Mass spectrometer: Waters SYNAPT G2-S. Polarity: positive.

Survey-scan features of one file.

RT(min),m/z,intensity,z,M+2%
6.64,339.177,1.2e3,-,-
6.64,319.155,1.2e3,-,-
6.64,265.141,9.5e2,-,-
6.64,333.204,7.9e2,-,-
6.64,137.060,7.2e2,-,-
6.70,353.247,1.3e3,-,-
6.70,425.113,1.1e3,-,-
6.70,190.933,6.7e2,-,-
6.75,177.127,1.5e3,-,-
6.75,207.138,1.3e3,-,-
6.75,363.178,1.0e3,-,-
6.75,354.135,7.4e2,-,-
6.75,547.358,7.3e2,-,-
6.84,392.140,1.8e3,-,-
6.84,173.132,1.7e3,-,-
6.84,175.112,1.6e3,-,-
6.84,326.233,1.4e3,-,-
6.84,199.148,1.4e3,-,-
6.84,175.148,1.3e3,-,-
6.84,305.173,1.2e3,-,-
6.84,213.163,1.1e3,-,-
6.84,273.184,1.1e3,-,-
6.84,553.260,1.0e3,-,-
6.84,261.184,8.7e2,-,-
6.84,375.213,8.7e2,-,-
6.84,347.182,6.9e2,-,-
6.84,429.243,6.6e2,-,-
6.84,215.180,6.2e2,-,-
6.89,193.122,1.8e3,-,-
6.89,339.268,1.7e3,-,-
6.89,509.234,1.7e3,-,-
6.89,349.198,1.5e3,-,-
6.89,393.224,1.5e3,-,-
6.89,483.219,1.5e3,-,-
6.89,385.122,1.4e3,-,-
6.89,521.269,1.2e3,-,-
6.89,157.101,1.0e3,-,-
6.89,351.177,1.0e3,-,-
6.89,382.257,7.4e2,-,-
6.89,545.343,7.2e2,-,-
6.89,455.216,7.0e2,-,-
6.89,395.240,6.2e2,-,-
6.98,391.208,1.7e3,-,-
6.98,533.233,1.3e3,-,-
6.98,257.226,8.7e2,-,-
6.98,165.070,6.3e2,-,-
6.98,337.197,5.9e2,-,-
7.03,181.086,1.5e3,-,-
7.03,409.219,1.4e3,-,-
7.03,277.216,1.2e3,-,-
7.03,309.204,8.6e2,-,-
7.11,489.244,1.8e3,-,-
7.11,479.224,1.6e3,-,-
7.11,377.228,1.6e3,-,-
7.11,371.258,1.6e3,-,-
7.11,273.222,1.3e3,-,-
7.11,459.195,9.1e2,-,-
7.11,512.259,8.6e2,-,-
7.11,367.209,8.1e2,-,-
7.11,291.194,5.2e2,-,-
7.17,591.351,1.4e3,-,-
7.17,295.148,6.4e2,-,-
7.17,457.236,4.2e2,-,-
7.23,493.239,6.2e2,-,-
7.23,483.255,6.0e2,-,-
7.23,319.223,3.6e2,-,-
7.31,523.285,1.8e3,-,-
7.31,322.941,7.2e2,-,-
7.37,419.241,1.2e3,-,-
7.37,279.096,8.4e2,-,-
7.37,243.211,3.6e2,-,-
7.37,233.078,2.5e2,-,-
7.45,359.182,1.4e3,-,-
7.45,271.188,1.2e3,-,-
7.45,291.156,6.9e2,-,-
7.45,319.227,3.0e2,-,-
7.45,299.201,2.4e2,-,-
7.51,537.262,1.3e3,-,-
7.51,211.132,1.2e3,-,-
7.51,194.118,9.6e2,-,-
7.51,383.331,6.0e2,-,-
7.51,464.282,5.0e2,-,-
7.51,369.226,3.6e2,-,-
7.51,175.112,3.5e2,-,-
7.59,405.225,1.6e3,-,-
7.59,441.185,1.5e3,-,-
7.59,497.268,1.0e3,-,-
7.59,553.276,5.3e2,-,-
7.59,415.172,3.7e2,-,-
7.59,509.243,3.2e2,-,-
7.59,357.202,1.6e2,-,-
7.64,471.254,1.2e3,-,-
7.64,261.131,3.8e2,-,-
7.70,228.268,6.6e2,-,-
7.70,116.972,4.9e2,-,-
7.70,112.967,2.7e2,-,-
7.70,120.081,2.2e2,-,-
7.78,505.277,1.6e3,-,-
7.78,219.175,6.9e2,-,-
7.78,491.259,6.0e2,-,-
7.78,352.252,2.9e2,-,-
7.78,182.963,2.4e2,-,-
7.84,201.072,3.7e2,-,-
7.84,205.194,3.4e2,-,-
7.84,195.088,1.5e2,-,-
7.92,259.167,1.3e3,-,-
7.92,300.325,6.2e2,-,-
7.92,303.107,1.7e2,-,-
7.97,329.207,7.1e2,-,-
7.97,138.980,2.6e2,-,-
7.97,195.931,2.3e2,-,-
8.05,285.204,1.5e3,-,-
8.05,353.210,7.3e2,-,-
8.05,345.201,5.6e2,-,-
8.05,215.889,3.6e2,-,-
8.05,280.097,2.9e2,-,-
8.05,243.120,2.5e2,-,-
8.11,307.188,1.6e3,-,-
8.11,337.234,1.2e3,-,-
8.11,143.959,6.7e2,-,-
8.11,158.096,3.1e2,-,-
8.17,100.510,7.3e2,-,-
8.17,351.214,6.1e2,-,-
8.17,299.181,4.4e2,-,-
8.17,179.143,2.3e2,-,-
8.17,221.160,1.9e2,-,-
8.17,118.975,1.8e2,-,-
8.17,110.072,1.5e2,-,-
8.24,385.177,7.1e2,-,-
8.24,243.884,7.0e2,-,-
8.24,239.089,3.9e2,-,-
8.24,230.143,3.8e2,-,-
8.24,401.152,3.1e2,-,-
8.24,103.075,3.1e2,-,-
8.24,100.014,2.3e2,-,-
8.24,309.202,1.9e2,-,-
8.24,134.063,1.9e2,-,-
8.30,249.182,7.4e2,-,-
8.30,395.240,7.2e2,-,-
8.30,436.341,7.2e2,-,-
8.30,268.301,3.0e2,-,-
8.30,182.960,2.3e2,-,-
8.30,148.113,2.1e2,-,-
8.30,104.954,1.9e2,-,-
8.30,133.930,1.5e2,-,-
8.30,337.320,1.4e2,-,-
8.38,315.194,1.7e3,-,-
8.38,436.344,8.9e2,-,-
8.38,215.125,5.0e2,-,-
8.38,101.958,3.4e2,-,-
8.38,327.193,1.9e2,-,-
8.38,119.090,1.8e2,-,-
8.38,295.228,1.5e2,-,-
8.44,117.960,1.2e3,-,-
8.44,286.310,6.4e2,-,-
8.44,143.981,4.8e2,-,-
8.44,133.975,3.6e2,-,-
8.44,132.056,3.3e2,-,-
8.52,235.168,7.7e2,-,-
8.52,102.955,5.8e2,-,-
8.52,243.135,3.4e2,-,-
8.52,291.194,2.4e2,-,-
8.52,150.101,2.4e2,-,-
8.57,263.198,1.2e3,-,-
8.57,100.510,7.2e2,-,-
8.57,174.089,5.1e2,-,-
8.57,142.986,4.6e2,-,-
8.57,167.986,3.2e2,-,-
8.57,109.076,2.4e2,-,-
8.57,155.153,1.4e2,-,-
8.63,229.069,3.3e2,-,-
8.63,104.071,2.2e2,-,-
8.71,126.960,8.0e2,-,-
8.71,140.993,5.3e2,-,-
8.71,379.244,4.2e2,-,-
8.77,269.208,1.8e3,-,-
8.77,329.209,5.5e2,-,-
8.77,441.225,4.8e2,-,-
8.85,551.318,1.4e3,-,-
8.85,165.991,6.8e2,-,-
8.85,293.209,3.9e2,-,-
8.85,257.138,3.1e2,-,-
8.85,145.955,3.0e2,-,-
8.90,277.214,1.3e3,-,-
8.90,581.325,1.1e3,-,-
8.90,349.234,5.0e2,-,-
8.98,559.314,1.3e3,-,-
8.98,638.381,6.2e2,-,-
8.98,220.114,5.9e2,-,-
9.04,133.063,1.5e3,-,-
9.04,668.399,3.8e2,-,-
9.10,291.229,1.1e3,-,-
9.10,343.222,9.7e2,-,-
9.10,399.248,6.0e2,-,-
9.18,619.437,1.6e3,-,-
9.18,321.239,8.7e2,-,-
9.18,181.072,4.7e2,-,-
9.18,621.271,2.4e2,-,-
9.24,327.100,1.4e3,-,-
9.24,343.131,1.2e3,-,-
